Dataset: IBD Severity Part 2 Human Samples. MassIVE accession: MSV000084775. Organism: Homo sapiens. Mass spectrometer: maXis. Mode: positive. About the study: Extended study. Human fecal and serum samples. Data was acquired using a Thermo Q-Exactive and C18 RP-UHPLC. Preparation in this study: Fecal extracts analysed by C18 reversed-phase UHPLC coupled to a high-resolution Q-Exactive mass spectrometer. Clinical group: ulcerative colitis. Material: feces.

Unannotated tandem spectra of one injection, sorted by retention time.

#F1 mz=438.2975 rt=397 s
97.1020,5% 98.9819,6% 153.0265,4% 266.2838,100% 267.2830,11% 284.2951,24% 285.2961,8% 340.2460,5% 438.2960,6%

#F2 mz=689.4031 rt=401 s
299.1960,6% 327.1998,27% 328.1973,12% 345.2063,100% 346.2055,29% 389.1758,5% 541.2968,4% 557.2823,6% 558.2820,4% 649.2968,4%

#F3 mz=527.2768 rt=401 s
83.0864,5% 104.1058,6% 105.1099,5% 131.0856,6% 142.9371,100% 144.9328,8% 160.9457,10% 338.3398,5% 389.1703,10% 527.2729,9%

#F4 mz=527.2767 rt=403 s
82.9459,4% 119.0864,4% 142.9374,100% 144.9325,11% 160.9484,4% 194.9339,4% 198.9721,4% 392.8725,4% 457.1968,6% 525.3184,4%

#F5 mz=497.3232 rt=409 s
95.0879,6% 98.0589,4% 105.0683,5% 327.1920,4% 397.2380,10% 415.2574,7% 433.2577,19% 451.2748,4% 495.3134,7% 497.3234,100%

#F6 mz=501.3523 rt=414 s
397.2433,36% 398.2457,14% 415.2512,53% 416.2540,15% 433.2625,86% 434.2664,17% 451.2720,100% 452.2759,25% 499.3742,32% 501.3560,82%

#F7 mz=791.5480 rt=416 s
359.2927,11% 415.2522,33% 416.2567,7% 433.2621,48% 434.2630,13% 451.2733,100% 452.2759,30% 453.2784,5% 755.5270,6% 791.5490,89%

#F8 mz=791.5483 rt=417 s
357.2802,4% 359.2925,8% 415.2515,26% 416.2548,9% 433.2620,37% 434.2664,13% 451.2745,100% 452.2747,30% 453.2780,3% 791.5477,85%

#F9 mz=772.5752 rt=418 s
359.2916,15% 360.2954,4% 394.3325,7% 399.2863,100% 400.2892,17% 755.5296,5%

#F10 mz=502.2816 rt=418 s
397.2421,24% 398.2430,10% 415.2517,76% 416.2564,20% 433.2617,79% 434.2626,17% 451.2724,100% 452.2748,24% 499.3766,15% 500.3768,12%

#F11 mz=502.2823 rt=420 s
397.2401,21% 413.2360,11% 415.2516,66% 416.2538,24% 433.2620,83% 434.2662,19% 451.2724,100% 452.2768,33% 499.3777,24% 500.3788,10%

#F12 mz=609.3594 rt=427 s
339.2178,7% 389.1487,5% 442.9271,6% 607.3639,6% 609.3605,100%

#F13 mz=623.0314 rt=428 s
323.2549,100% 324.2577,16% 331.9524,4% 393.9730,5% 455.9837,5% 475.9939,7% 477.9924,8% 540.0057,36% 558.0164,8% 623.0320,43%

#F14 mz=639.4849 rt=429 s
321.2094,14% 339.2203,81% 340.2242,14% 357.2300,100% 358.2341,22% 375.2404,50% 376.2450,13% 639.4841,25%

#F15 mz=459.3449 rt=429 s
107.0496,4% 109.0991,5% 137.0927,9% 153.0888,3% 165.0897,100% 166.0928,19% 205.1213,4% 321.2068,5% 339.2204,13% 357.2244,12%

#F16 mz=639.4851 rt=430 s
321.2098,12% 339.2199,64% 340.2240,15% 357.2306,100% 358.2337,20% 359.2350,3% 375.2416,49% 376.2446,10% 639.4855,20%

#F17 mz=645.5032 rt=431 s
343.2155,6% 345.2372,100% 346.2417,25% 346.2686,30% 347.2446,4% 347.2742,6% 349.2705,3% 361.2218,5% 363.2535,3% 379.2352,7%

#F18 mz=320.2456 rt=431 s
95.0807,85% 97.0986,63% 111.1162,100% 135.1135,55% 149.1325,79% 177.1609,91% 247.2451,53% 265.2572,65% 273.1367,58% 293.1539,62%

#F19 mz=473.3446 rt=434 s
165.0915,11% 191.1051,4% 242.1581,4% 339.2151,7% 345.2376,6% 357.2299,8% 471.3378,8% 473.3432,100%

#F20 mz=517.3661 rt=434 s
82.9449,7% 121.0988,6% 176.9899,6% 251.0239,12% 339.2182,6% 478.1440,6% 517.3676,100%

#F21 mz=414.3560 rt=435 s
79.0518,6% 86.0939,43% 109.0621,6% 109.1006,8% 123.1132,7% 132.1009,30% 137.0581,100% 138.0608,7% 207.0972,11% 339.2136,7%

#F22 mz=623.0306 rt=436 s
393.9719,11% 455.9867,14% 475.9921,13% 477.9896,32% 540.0066,80% 541.0051,9% 558.0169,27% 619.4039,21% 620.4058,18% 623.0325,100%

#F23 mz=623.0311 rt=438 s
393.9684,21% 413.9782,17% 455.9903,17% 477.9901,33% 540.0055,100% 541.0052,16% 558.0157,39% 619.4060,31% 620.4070,24% 623.0311,99%

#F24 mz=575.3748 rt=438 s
227.0189,4% 517.3026,4% 517.3647,6% 519.3748,6% 573.3486,5% 575.3747,100%

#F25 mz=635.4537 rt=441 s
321.2397,5% 337.2059,42% 338.2083,10% 343.2200,8% 355.2138,100% 356.2158,12% 373.2250,42% 374.2256,9% 633.4209,12% 635.4565,32%

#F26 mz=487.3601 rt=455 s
80.9460,4% 158.9613,5% 163.1492,5% 293.1781,5% 449.2696,6% 461.2652,6% 485.3688,6% 487.3596,100%

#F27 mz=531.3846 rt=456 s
329.2066,3% 479.2773,2% 529.3508,4% 531.3864,100%

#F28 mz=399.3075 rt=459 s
115.9523,5% 124.1279,5% 214.0192,5% 311.2954,20% 399.3074,100%

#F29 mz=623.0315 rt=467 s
331.9525,10% 393.9680,12% 413.9764,9% 455.9902,7% 475.9926,18% 477.9914,30% 540.0027,72% 541.0059,13% 558.0178,29% 623.0314,100%

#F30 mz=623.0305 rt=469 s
393.9705,20% 415.9716,12% 455.9865,13% 457.9752,6% 475.9911,9% 477.9865,26% 540.0046,75% 541.0038,7% 558.0170,33% 623.0313,100%

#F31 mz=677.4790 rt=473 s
105.0713,5% 428.2352,7% 677.4818,100%

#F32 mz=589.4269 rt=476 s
269.1106,5% 302.1549,4% 311.1897,5% 373.2198,5% 377.1930,4% 554.8723,10% 555.3604,4% 569.4062,4% 587.4006,5% 589.4257,100%

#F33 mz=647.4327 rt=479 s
343.1928,100% 344.1959,24% 345.1978,3% 361.2036,30% 362.2046,12% 647.4354,10%

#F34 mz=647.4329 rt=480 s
335.1322,4% 343.1936,100% 344.2003,27% 345.2021,8% 349.2115,6% 361.2041,53% 362.2076,7% 645.4184,6% 647.4316,18%

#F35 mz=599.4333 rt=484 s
162.1073,4% 245.2477,4% 319.1942,38% 320.1986,9% 325.1971,4% 337.2045,100% 338.2055,20% 343.1750,4% 355.2138,13%

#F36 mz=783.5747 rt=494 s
337.2627,7% 338.2529,7% 355.2628,100% 356.2664,32% 357.2789,26% 358.2913,7% 373.2896,5% 485.3628,11% 711.5328,9% 712.5374,8%

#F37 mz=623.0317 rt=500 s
393.9700,15% 413.9739,8% 415.9724,13% 455.9826,16% 475.9922,15% 477.9885,34% 540.0082,82% 541.0066,13% 558.0165,30% 623.0310,100%

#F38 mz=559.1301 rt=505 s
123.0381,5% 223.0610,5% 224.0629,8% 225.0473,7% 287.0059,8% 299.0601,6% 301.2084,5% 357.0661,9% 358.0682,9% 559.1305,100%

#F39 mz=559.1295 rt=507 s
167.0485,4% 223.0647,5% 281.0456,4% 283.0419,4% 287.0056,5% 299.0621,6% 301.0603,7% 356.0665,5% 357.0670,9% 559.1304,100%

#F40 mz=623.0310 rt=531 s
393.9661,12% 413.9760,10% 415.9726,11% 455.9867,13% 475.9901,12% 477.9878,26% 540.0051,95% 541.0038,14% 558.0146,27% 623.0312,100%

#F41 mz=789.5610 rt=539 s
358.2908,5% 470.6917,5% 789.5635,100%

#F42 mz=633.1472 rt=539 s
73.0427,4% 224.0698,4% 284.0470,4% 286.0079,9% 355.0714,7% 356.0642,7% 357.0631,8% 633.1505,100%

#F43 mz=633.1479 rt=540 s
73.0466,3% 223.0617,2% 225.0619,2% 285.0066,3% 286.0099,2% 356.0715,5% 357.0664,6% 359.0341,2% 373.0957,3% 633.1496,100%

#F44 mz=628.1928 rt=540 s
223.0618,38% 285.0090,32% 299.0605,36% 341.0191,13% 355.0684,100% 356.0687,43% 357.0684,18% 359.0265,31% 371.0998,22% 429.0887,18%

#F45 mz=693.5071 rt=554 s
223.1692,6% 321.2298,5% 322.2484,6% 355.2547,6% 360.3231,100% 361.3230,6% 691.4797,9% 693.5098,32%

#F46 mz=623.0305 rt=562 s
331.9525,8% 351.9582,7% 393.9670,8% 413.9731,8% 455.9865,14% 475.9905,19% 477.9856,15% 540.0044,71% 558.0118,20% 623.0309,100%

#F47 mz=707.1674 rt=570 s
80.9498,3% 123.0419,2% 184.8888,4% 223.0632,2% 299.0643,5% 355.0634,3% 356.0718,5% 357.0630,5% 360.0331,3% 707.1684,100%

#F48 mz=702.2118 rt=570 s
223.0599,35% 225.0425,26% 285.0124,26% 299.0625,36% 355.0693,100% 356.0684,55% 357.0667,29% 359.0179,24% 371.0985,24% 429.0915,56%

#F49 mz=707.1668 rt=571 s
223.0631,3% 299.0625,3% 301.0617,2% 341.0154,2% 355.0700,5% 356.0717,3% 357.0657,5% 361.0226,4% 373.0891,2% 707.1682,100%

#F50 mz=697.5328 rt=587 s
190.8981,5% 279.1162,2% 295.1471,2% 323.2529,8% 324.2631,3% 346.7956,2% 695.5262,3% 697.5381,100%

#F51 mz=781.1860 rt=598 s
299.0595,7% 300.0596,7% 301.0607,6% 355.0681,11% 356.0697,13% 357.0655,11% 359.0269,4% 371.1049,10% 432.0916,4% 781.1872,100%

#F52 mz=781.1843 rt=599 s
223.0598,6% 285.0063,6% 299.0623,9% 300.0625,6% 355.0687,14% 356.0698,12% 357.0681,7% 360.0328,5% 371.0997,10% 781.1886,100%

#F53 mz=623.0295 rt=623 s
351.9622,10% 393.9725,18% 413.9785,12% 415.9708,9% 455.9884,15% 475.9912,18% 477.9893,35% 540.0056,100% 558.0186,25% 623.0308,89%

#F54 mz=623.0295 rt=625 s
393.9688,12% 413.9747,11% 415.9713,14% 455.9880,16% 475.9887,12% 477.9891,25% 540.0063,87% 541.0048,9% 558.0176,27% 623.0317,100%

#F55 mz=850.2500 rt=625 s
223.0640,20% 299.0606,26% 355.0692,100% 356.0713,29% 357.0679,17% 359.0285,23% 371.0998,60% 372.0987,24% 429.0878,30% 445.1182,17%

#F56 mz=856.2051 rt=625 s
299.0603,33% 355.0706,61% 356.0706,36% 357.0684,55% 358.0679,23% 371.0998,48% 372.0984,23% 373.0950,35% 431.0849,22% 856.2095,100%

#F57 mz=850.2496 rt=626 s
223.0627,18% 299.0591,29% 355.0692,100% 356.0703,35% 357.0661,23% 359.0277,30% 371.0992,55% 372.1009,18% 429.0881,32% 430.0895,17%

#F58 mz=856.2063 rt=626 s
299.0575,28% 355.0688,78% 356.0701,58% 357.0661,77% 359.0271,31% 371.0997,68% 372.1010,42% 373.0986,49% 431.0844,31% 856.2074,100%

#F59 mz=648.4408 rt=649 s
117.0896,6% 123.0392,5% 190.8954,5% 438.2900,5% 467.3088,6% 645.3127,6% 645.5029,9% 646.4451,5% 646.4911,5% 648.4393,100%

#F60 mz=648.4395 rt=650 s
80.9444,6% 175.1355,9% 226.9503,6% 305.8643,5% 496.8266,7% 517.2645,6% 645.3404,7% 645.4222,6% 645.5079,6% 648.4407,100%

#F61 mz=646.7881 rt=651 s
80.9445,89% 123.0420,74% 337.1736,100% 389.2484,79% 519.2664,68% 644.5469,72%

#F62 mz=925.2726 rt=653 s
297.0813,24% 355.0719,100% 356.0684,47% 357.0692,26% 359.0263,23% 371.0984,61% 372.1047,22% 373.0966,19% 429.0894,46% 445.1210,32%

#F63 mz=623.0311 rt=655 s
267.1140,11% 291.9380,12% 331.9516,13% 393.9745,11% 415.9788,19% 475.9985,17% 477.9874,33% 540.0062,100% 558.0257,25% 623.0306,94%

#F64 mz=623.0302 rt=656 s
226.9525,10% 289.9405,9% 393.9656,9% 413.9798,23% 475.9863,17% 477.9892,21% 540.0051,77% 558.0176,13% 559.0234,8% 623.0338,100%

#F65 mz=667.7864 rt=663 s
186.1228,9% 216.9250,9% 226.9478,8% 295.1482,6% 329.1527,6% 339.1461,7% 362.9272,6% 436.9669,6% 665.3377,9% 667.7884,100%

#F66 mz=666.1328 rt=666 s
158.9612,85% 184.8879,70% 215.1406,77% 226.9476,97% 247.8288,95% 273.1883,100% 331.2188,67% 380.2484,68% 447.3042,58% 607.3768,59%

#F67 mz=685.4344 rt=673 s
123.0421,1% 137.0523,1% 172.9796,1% 191.0276,1% 265.0977,1% 278.1377,1% 309.1271,1% 345.2324,1% 519.2537,1% 685.4357,100%

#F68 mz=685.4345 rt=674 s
685.3144,1% 685.4366,100%

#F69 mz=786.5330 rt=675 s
122.0948,18% 124.0857,100% 226.9483,10% 495.2690,12% 551.3298,25% 552.3364,7% 607.3901,19% 608.3943,19% 663.4526,28% 664.4558,15%

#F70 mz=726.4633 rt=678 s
685.4355,100% 686.4404,50% 687.4436,12%

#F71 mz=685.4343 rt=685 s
117.0886,2% 158.9628,1% 193.0840,1% 216.9199,2% 226.9496,2% 315.1884,1% 443.2085,1% 496.3241,1% 621.4262,1% 685.4369,100%

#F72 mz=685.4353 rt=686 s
90.9762,1% 148.9798,1% 158.9624,2% 218.9189,1% 226.9493,3% 285.1126,1% 559.5181,2% 683.4411,1% 683.6094,1% 685.4365,100%

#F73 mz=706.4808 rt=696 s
158.9635,9% 186.1219,5% 226.9506,34% 362.9236,7% 409.2732,5% 608.3981,6% 640.9619,5% 663.4486,7% 703.4451,6% 706.4852,100%

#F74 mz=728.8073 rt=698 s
158.9632,4% 216.9226,5% 226.9530,15% 685.4341,100% 686.4402,60% 687.4415,9% 703.4572,4% 706.1351,4% 706.8130,4% 725.3615,6%

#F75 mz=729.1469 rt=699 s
200.9527,5% 216.9229,5% 226.9508,15% 685.4371,100% 686.4371,63% 687.4446,9% 706.1454,5% 706.8240,8% 725.4818,6% 727.3845,5%

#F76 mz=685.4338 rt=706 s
80.9483,3% 90.9754,6% 158.9668,4% 180.0720,2% 226.9492,8% 423.2091,2% 479.0113,2% 682.4180,3% 683.6274,3% 685.4351,100%

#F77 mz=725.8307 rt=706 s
132.9850,5% 158.9617,5% 216.9214,9% 226.9522,11% 362.9239,6% 430.9165,6% 665.4644,5% 685.4373,100% 686.4385,34% 687.4486,9%

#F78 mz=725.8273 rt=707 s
216.9195,10% 226.9491,21% 383.1937,7% 398.8354,5% 661.0410,5% 685.4346,100% 686.4379,51% 687.4408,13% 706.4854,9% 725.8188,5%

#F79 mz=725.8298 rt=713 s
158.9601,6% 200.9531,8% 216.9183,8% 226.9503,19% 365.1890,6% 420.8844,7% 685.4360,100% 686.4362,58% 687.4547,9% 725.8321,27%

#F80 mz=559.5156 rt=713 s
90.9745,22% 123.0393,9% 148.9801,9% 156.9888,6% 158.9620,24% 216.9227,9% 226.9477,7% 520.2694,9% 557.3104,7% 559.5167,100%

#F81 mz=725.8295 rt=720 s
226.9499,17% 294.9323,8% 352.9011,14% 362.9258,10% 420.8851,10% 682.0268,7% 685.4318,68% 686.4361,44% 723.3798,9% 725.8306,100%

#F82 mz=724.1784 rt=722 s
216.9185,21% 218.9190,16% 226.9489,47% 247.0522,14% 362.9211,21% 409.2718,13% 587.2111,15% 663.4684,21% 685.4324,100% 686.4442,75%

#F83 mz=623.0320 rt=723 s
90.9761,27% 158.9634,23% 216.9272,27% 226.9505,48% 393.9765,12% 476.0088,13% 477.9958,20% 540.0060,69% 558.0110,19% 623.0348,100%

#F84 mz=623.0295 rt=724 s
90.9750,15% 158.9651,14% 216.9202,30% 226.9510,33% 393.9698,16% 413.9748,12% 475.9907,23% 477.9908,30% 540.0052,100% 623.0325,99%

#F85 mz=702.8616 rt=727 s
158.9636,16% 200.9518,4% 226.9496,100% 227.9512,8% 294.9367,7% 362.9260,24% 430.9113,10%

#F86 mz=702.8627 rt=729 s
90.9750,6% 158.9626,14% 226.9500,100% 227.9524,5% 294.9380,7% 362.9257,23% 430.9123,12%

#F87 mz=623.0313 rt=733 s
393.9664,9% 413.9754,8% 415.9686,9% 455.9850,8% 475.9893,11% 477.9906,35% 540.0055,74% 541.0085,8% 558.0175,25% 623.0325,100%

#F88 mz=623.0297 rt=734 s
393.9694,14% 413.9774,10% 415.9710,10% 455.9859,17% 475.9936,15% 477.9878,25% 540.0050,74% 541.0095,13% 558.0175,23% 623.0320,100%
